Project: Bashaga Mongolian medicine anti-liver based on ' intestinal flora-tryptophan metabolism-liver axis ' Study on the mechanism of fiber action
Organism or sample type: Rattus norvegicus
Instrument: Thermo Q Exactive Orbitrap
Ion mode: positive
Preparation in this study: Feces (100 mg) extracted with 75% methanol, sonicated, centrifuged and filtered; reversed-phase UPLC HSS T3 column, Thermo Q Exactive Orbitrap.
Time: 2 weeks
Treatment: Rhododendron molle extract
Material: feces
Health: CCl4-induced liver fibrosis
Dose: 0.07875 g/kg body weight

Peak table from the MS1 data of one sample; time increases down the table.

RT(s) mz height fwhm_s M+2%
538 433.3312 5.5e5 11 -
538 323.2579 3.7e5 11 -
538 298.2741 3.5e5 9 -
538 239.2368 2.6e5 17 -
538 130.1551 2.3e5 50 -
538 523.3723 1.8e5 32 -
540 480.3345 7.9e5 11 -
540 445.3680 7.8e5 13 -
540 395.2404 3.8e5 13 -
540 478.2930 2.2e5 9 -
542 190.0500 2.0e6 11 -
542 121.0287 1.1e6 11 -
542 301.1408 1.0e6 6 -
542 212.1434 6.8e5 13 -
542 490.4253 4.3e5 11 -
542 264.1593 1.9e5 37 -
544 432.3142 1.3e6 9 -
544 326.2689 4.4e5 9 -
544 338.2688 4.3e5 9 -
544 316.2846 4.0e5 11 -
544 251.2369 2.9e5 17 -
544 124.0395 1.4e5 13 -
546 487.3756 2.0e6 9 -
546 181.1587 1.4e6 9 -
546 213.1849 1.3e6 6 -
546 171.1381 1.2e6 6 -
546 209.1900 1.1e6 9 -
546 157.1224 8.7e5 6 -
546 301.2736 7.6e5 9 -
546 143.1068 6.0e5 9 -
546 854.5825 5.9e5 9 -
546 492.3768 5.1e5 6 -
546 267.2681 4.7e5 11 -
546 732.5092 4.2e5 9 -
546 255.2318 3.3e5 9 -
546 461.3254 2.1e5 11 -
546 485.3234 1.8e5 15 -
546 728.4051 1.5e5 13 -
548 249.1848 8.4e5 11 -
548 149.0962 7.8e5 34 -
548 195.1382 5.2e5 11 -
548 223.1693 5.0e5 17 -
548 151.1118 2.3e5 13 -
548 163.1117 1.7e5 13 -
548 131.1562 1.5e5 39 -
551 323.2730 1.5e6 9 -
551 515.2779 7.2e5 9 -
551 692.4577 6.7e5 9 -
551 810.5565 5.4e5 11 -
551 228.2323 4.6e5 11 -
551 245.2262 4.5e5 11 -
551 688.4830 4.5e5 11 -
551 464.3459 3.3e5 11 -
551 503.3345 3.0e5 30 -
551 142.9837 2.2e5 52 -
551 511.3397 2.1e5 35 -
553 403.2458 2.3e6 24 -
553 648.4305 1.0e6 9 -
553 644.4572 1.0e6 9 -
553 467.2404 8.8e5 6 -
553 423.3257 8.3e5 9 -
553 285.2422 7.4e5 11 -
553 453.2975 6.4e5 11 -
553 413.3048 6.0e5 9 -
553 349.2349 4.4e5 15 -
553 805.4835 4.2e5 71 -
553 382.3548 4.0e5 78 -
553 419.3518 3.7e5 19 -
553 832.5249 3.7e5 15 -
553 447.3466 3.2e5 32 -
553 109.0228 2.8e5 11 -
553 326.3779 2.2e5 48 -
553 251.2005 1.8e5 35 -
553 174.1489 1.8e5 56 -
555 604.4053 1.2e6 11 -
555 722.5041 4.8e5 9 -
555 199.1805 1.9e5 115 -
557 541.3345 2.2e6 11 -
557 353.2677 1.8e6 8 -
557 524.3712 1.6e6 8 -
557 455.3132 1.5e6 15 -
557 357.2997 1.2e6 11 -
557 405.2995 1.1e6 13 -
557 339.2893 1.0e6 11 -
557 293.2109 7.8e5 11 -
557 450.3578 7.3e5 11 -
557 560.3790 6.8e5 8 -
557 536.3797 5.9e5 8 -
557 380.2473 4.9e5 19 -
557 454.3736 4.6e5 8 -
557 325.2374 4.5e5 8 -
557 649.4640 3.6e5 54 -
557 532.3676 3.1e5 15 -
557 417.2434 3.1e5 45 -
559 427.3207 2.4e6 9 -
559 135.1169 2.4e6 9 -
559 286.2738 2.4e6 9 -
559 396.2041 2.3e6 9 -
559 139.1118 2.3e6 9 -
559 118.0654 2.3e6 13 -
559 639.4866 1.9e6 9 -
559 143.1068 1.9e6 9 -
559 241.2161 1.6e6 9 -
559 121.1014 1.5e6 13 -
559 223.2055 1.4e6 9 -
559 129.0911 1.4e6 9 -
559 125.0963 1.4e6 9 -
559 205.1951 1.2e6 11 -
559 600.4311 1.2e6 9 -
559 372.2896 1.1e6 9 -
559 437.2211 1.0e6 9 -
559 394.2715 9.0e5 6 -
559 109.1016 8.8e5 15 -
559 349.2736 8.8e5 13 -
559 498.1452 8.7e5 9 -
559 515.3708 8.6e5 11 -
559 481.2924 8.6e5 11 -
559 123.1170 7.7e5 9 -
559 115.0756 7.0e5 13 -
559 137.1325 6.4e5 11 -
559 107.0859 6.2e5 13 -
559 327.2515 6.1e5 13 -
559 307.2268 5.6e5 8 -
559 165.1639 5.5e5 13 -
559 151.1482 5.0e5 15 -
559 380.2090 4.6e5 9 -
559 395.2224 3.7e5 9 -
559 491.3729 3.6e5 30 -
559 769.4237 3.6e5 21 -
559 404.2488 3.4e5 51 -
559 827.4657 3.0e5 19 -
559 174.9569 2.8e5 34 -
559 425.3049 2.5e5 34 -
559 465.1652 2.2e5 9 -
559 409.3099 2.0e5 15 -
561 455.3518 2.2e6 8 -
561 437.3417 2.0e6 6 -
561 556.4055 1.9e6 11 -
561 436.3396 1.9e6 8 -
561 412.4147 8.3e5 13 -
561 473.3622 6.5e5 15 -
561 833.4783 4.9e5 21 -
561 486.3645 4.7e5 13 -
561 381.3151 4.2e5 13 -
561 302.1855 2.1e5 21 -
563 203.1431 1.8e6 15 -
563 443.3521 1.7e6 11 -
563 371.2404 1.5e6 28 -
563 231.1743 1.3e6 9 -
563 339.2681 9.9e5 9 -
563 457.3296 9.5e5 11 -
563 457.2927 9.1e5 11 -
563 200.2277 8.7e5 56 -
563 177.1274 8.2e5 6 -
563 397.3471 6.6e5 15 -
563 551.3947 5.9e5 11 -
563 590.4263 5.0e5 9 -
563 647.4487 4.9e5 32 -
563 191.1432 4.4e5 15 -
563 130.1541 3.2e5 145 -
563 645.4310 3.1e5 39 -
563 631.4534 2.9e5 28 -
563 417.2995 2.9e5 9 -
563 558.3843 2.3e5 30 -
563 364.2327 2.0e5 52 -
566 189.1639 2.2e6 11 -
566 313.2524 1.9e6 9 -
566 203.1795 1.9e6 11 -
566 331.2629 1.7e6 9 -
566 219.1744 1.7e6 9 -
566 175.1482 1.4e6 11 -
566 259.2056 1.4e6 9 -
566 385.3099 1.3e6 6 -
566 217.1952 1.3e6 11 -
566 375.2892 1.1e6 9 -
566 327.2680 1.0e6 11 -
566 531.3657 9.1e5 15 -
566 205.1588 9.1e5 13 -
566 215.1795 8.4e5 11 -
566 193.1588 8.1e5 9 -
566 173.1326 7.9e5 15 -
566 233.1899 7.7e5 11 -
566 201.1638 7.6e5 13 -
566 159.1169 7.5e5 15 -
566 187.1482 6.3e5 15 -
566 499.3763 6.3e5 19 -
566 119.0859 5.8e5 15 -
566 145.1012 5.5e5 13 -
566 517.3343 5.4e5 9 -
566 495.3442 5.2e5 21 -
566 717.3943 4.8e5 26 -
566 263.2005 4.6e5 11 -
566 217.1588 4.0e5 9 -
566 465.2977 3.9e5 19 -
566 546.4000 3.6e5 9 -
566 338.2688 3.5e5 9 -
566 227.1794 3.3e5 9 -
566 231.2107 3.1e5 17 -
566 213.1638 3.1e5 9 -
566 185.1326 3.0e5 9 -
566 315.2683 2.5e5 9 -
566 114.1279 1.9e5 26 -
566 590.5124 1.8e5 15 -
568 512.3794 2.4e6 11 -
568 347.2944 1.8e6 11 -
568 585.4722 1.3e6 6 -
568 529.3827 7.8e5 6 -
568 513.3544 5.5e5 28 -
568 502.3744 4.4e5 9 -
568 395.3053 4.1e5 13 -
568 247.2057 3.8e5 24 -
568 405.3513 2.3e5 19 -
568 215.9834 2.2e5 21 -
568 343.2955 1.9e5 71 -
570 415.3558 1.7e6 24 -
570 353.2686 1.5e6 9 -
570 359.2015 9.1e5 15 -
570 354.3188 6.0e5 9 -
570 112.5200 5.7e5 34 -
570 295.2632 5.4e5 15 -
570 389.2680 5.0e5 13 -
570 447.2902 3.8e5 47 -
570 297.2788 3.6e5 28 -
570 554.3926 3.2e5 21 -
572 468.3530 2.3e6 9 -
572 507.3688 1.2e6 11 -
572 473.3084 6.2e5 15 -
572 593.3320 5.9e5 11 -
572 226.0120 2.8e5 45 -
572 413.2669 2.5e5 19 -
572 272.2583 2.2e5 9 -
574 310.2740 1.4e6 11 -
574 485.3569 1.4e6 13 -
574 863.5254 3.3e5 17 -
574 396.4198 2.9e5 9 -
574 325.2374 2.7e5 9 -
576 309.2423 2.3e6 9 -
576 463.3426 2.1e6 11 -
576 277.2162 1.9e6 11 -
576 429.2824 1.0e6 9 -
576 465.8207 8.6e5 13 -
576 200.2278 8.2e5 28 -
576 454.8293 6.3e5 9 -
576 433.3674 5.9e5 9 -
576 499.3239 5.0e5 11 -
576 309.2788 3.9e5 9 -
576 316.1830 2.0e5 43 -
578 453.3362 2.4e6 9 -
578 432.2669 2.3e6 24 -
578 441.3298 2.1e6 8 -
578 235.2420 2.1e6 9 -
578 141.1275 2.1e6 9 -
578 394.2038 2.1e6 9 -
578 179.1431 1.9e6 9 -
578 193.1589 1.8e6 9 -
578 457.3675 1.5e6 11 -
578 546.3531 1.4e6 8 -
578 161.1326 1.4e6 9 -
578 437.2312 1.3e6 6 -
578 207.1745 1.3e6 9 -
578 165.1276 1.3e6 9 -
578 125.1327 1.3e6 9 -
578 133.1013 1.2e6 9 -
578 163.1482 1.2e6 9 -
578 123.1171 1.2e6 9 -
578 435.2068 1.1e6 6 -
578 185.1538 1.1e6 9 -
578 181.1588 1.1e6 11 -
578 291.2317 1.1e6 19 -
578 147.1169 1.1e6 9 -
578 111.1172 1.0e6 9 -
578 443.8072 1.0e6 11 -
578 151.1119 1.0e6 9 -
578 167.1432 1.0e6 9 -
578 211.1693 8.9e5 9 -
578 471.3467 8.6e5 13 -
578 864.6241 8.0e5 8 -
578 179.1796 7.6e5 6 -
578 225.1850 7.4e5 9 -
578 498.3635 7.0e5 24 -
578 157.1224 5.5e5 6 -
578 519.4046 5.2e5 34 -
578 165.1640 5.2e5 8 -
578 478.3616 5.0e5 6 -
578 143.1068 3.9e5 11 -
578 368.4007 3.5e5 15 -
578 430.3763 2.7e5 32 -
578 152.9949 2.2e5 11 -
578 721.4854 1.9e5 13 -
581 399.3258 1.5e6 19 -
581 411.3257 1.5e6 11 -
581 255.2106 1.0e6 15 -
581 432.8164 6.6e5 8 -
581 307.2268 3.8e5 19 -
581 242.2479 3.1e5 8 -
581 424.3036 1.8e5 8 -
583 380.3006 2.4e6 8 -
583 273.2212 2.0e6 17 -
583 820.5983 1.6e6 11 -
583 344.3158 1.2e6 11 -
583 385.2559 1.1e6 8 -
583 417.3360 8.4e5 11 -
583 421.7942 7.9e5 11 -
583 471.3090 5.6e5 11 -
583 410.8033 4.7e5 11 -
583 358.2949 3.4e5 36 -
583 825.5535 3.0e5 11 -
583 505.3893 2.6e5 19 -
583 597.4128 2.5e5 6 -
583 198.0173 2.0e5 26 -
585 300.2896 1.9e6 9 -
585 355.2818 9.8e5 6 -
585 467.3134 7.2e5 9 -
585 781.5284 6.7e5 6 -
585 427.3205 5.5e5 11 -
585 501.3392 4.8e5 9 -
585 775.4372 4.7e5 34 -
585 413.3780 4.4e5 43 -
585 341.3047 4.1e5 13 -
585 383.3671 2.5e5 34 -
585 201.2343 2.4e5 67 -
585 221.1536 2.0e5 19 -
587 203.1795 1.9e6 9 -
587 217.1952 1.8e6 13 -
587 497.3603 1.7e6 19 -
587 388.2224 1.7e6 21 -
587 383.3309 1.6e6 11 -
587 219.1744 1.5e6 9 -
587 247.2056 1.3e6 11 -
587 221.1901 1.2e6 11 -
587 233.1900 1.1e6 11 -
587 341.2299 9.4e5 11 -
587 737.5015 8.8e5 9 -
587 215.1795 8.4e5 11 -
587 195.1746 8.2e5 9 -
587 229.1950 7.8e5 11 -
587 365.3204 7.4e5 9 -
587 245.1900 7.2e5 11 -
587 191.1794 6.5e5 11 -
587 482.3991 6.0e5 6 -
587 205.1588 5.5e5 11 -
587 352.2844 4.7e5 6 -
587 315.2681 4.6e5 9 -
587 629.4379 4.1e5 9 -
587 257.2262 3.8e5 24 -
587 231.2107 2.8e5 21 -
587 367.3358 2.3e5 30 -
589 354.3001 2.1e6 9 -
589 340.2846 9.7e5 19 -
589 336.2743 9.7e5 9 -
589 201.1638 7.4e5 13 -
589 319.2478 4.8e5 9 -
589 461.3626 3.7e5 21 -
589 520.3838 3.1e5 32 -
589 311.1851 1.9e5 17 -
589 333.2786 1.6e5 21 -
591 525.3399 1.6e6 38 -
591 501.3556 1.0e6 11 -
591 406.3314 8.5e5 6 -
591 693.4737 5.1e5 11 -
591 425.2146 4.3e5 6 -
593 255.2318 2.3e6 9 -
593 451.3180 1.6e6 6 -
593 219.2108 1.4e6 11 -
593 287.2580 1.4e6 6 -
593 438.3657 9.2e5 9 -
593 397.3099 8.5e5 13 -
593 649.4481 8.3e5 9 -
593 702.4987 5.2e5 9 -
593 444.3553 2.0e5 17 -
596 568.4273 2.3e6 19 12
596 391.3205 1.7e6 11 -
596 490.3617 1.2e6 9 -
596 605.4223 1.1e6 9 -
596 481.3287 7.1e5 15 -
596 130.1542 3.7e5 34 -
598 269.2838 1.9e6 9 -
598 423.2892 1.3e6 9 -
598 480.3211 9.5e5 9 -
598 658.4730 9.1e5 9 -
598 307.2630 8.4e5 13 -
598 417.3363 7.8e5 15 -
598 442.3407 2.8e5 15 -
598 166.9908 2.1e5 19 -
598 805.4833 2.1e5 19 -
598 456.3547 1.8e5 17 -
600 383.2789 1.1e6 9 -
600 393.3511 1.1e6 9 -
600 561.3969 1.0e6 11 -
600 512.5039 4.3e5 9 -
600 431.3522 3.4e5 30 -
600 577.3711 2.5e5 11 -
600 172.1696 1.8e5 32 -
602 425.3414 2.2e6 11 -
602 517.3709 1.7e6 11 -
602 550.3867 1.7e6 13 -
602 614.4470 1.6e6 9 -
602 461.2876 1.6e6 32 -
602 419.3520 1.1e6 21 -
602 401.3416 1.1e6 11 -
